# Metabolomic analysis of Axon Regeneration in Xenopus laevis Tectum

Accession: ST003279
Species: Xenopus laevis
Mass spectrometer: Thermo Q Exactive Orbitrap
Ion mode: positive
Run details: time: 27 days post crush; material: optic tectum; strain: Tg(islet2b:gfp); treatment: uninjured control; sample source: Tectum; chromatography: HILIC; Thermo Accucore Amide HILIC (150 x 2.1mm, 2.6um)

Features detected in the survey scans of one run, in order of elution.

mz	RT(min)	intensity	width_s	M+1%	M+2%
212.1487	13.83	3.3e5	4	-	-
233.0779	13.83	3.3e5	4	-	-
242.2835	13.83	3.2e5	4	-	-
708.4872	13.83	3.1e5	5	-	-
336.2732	13.83	3.1e5	3	-	-
713.4423	13.83	3.0e5	7	-	-
495.0890	13.83	3.0e5	5	-	-
128.1432	13.83	3.0e5	4	-	-
387.0859	13.83	3.0e5	5	-	-
142.1587	13.83	3.0e5	4	-	-
155.1538	13.83	2.9e5	6	-	-
242.9247	13.83	2.9e5	5	-	-
132.0030	13.83	2.9e5	4	-	-
251.1846	13.83	2.9e5	4	-	-
250.2005	13.83	2.9e5	4	-	-
729.4160	13.83	2.9e5	5	-	-
437.2344	13.83	2.8e5	6	-	-
405.2600	13.83	2.8e5	6	-	-
183.1488	13.83	2.7e5	5	-	-
117.1022	13.83	2.7e5	5	-	-
268.2110	13.83	2.7e5	5	-	-
136.1118	13.83	2.7e5	5	-	-
160.1328	13.83	2.6e5	5	-	-
171.1487	13.83	2.6e5	5	-	-
432.2790	13.83	2.6e5	4	-	-
543.2468	13.83	2.5e5	5	-	-
368.4239	13.83	2.5e5	5	-	-
342.1009	13.83	2.5e5	6	-	-
271.1508	13.83	2.4e5	5	-	-
773.4424	13.83	2.4e5	6	-	-
587.2731	13.83	2.4e5	7	-	-
188.1640	13.83	2.4e5	7	-	-
479.0943	13.83	2.4e5	5	-	-
91.0544	13.83	2.3e5	5	-	-
497.2340	13.83	2.3e5	5	-	-
316.3199	13.83	2.3e5	4	-	-
444.3305	13.83	2.3e5	5	-	-
294.9381	13.83	2.3e5	6	-	-
165.1382	13.83	2.2e5	5	-	-
120.0807	13.83	2.1e5	5	-	-
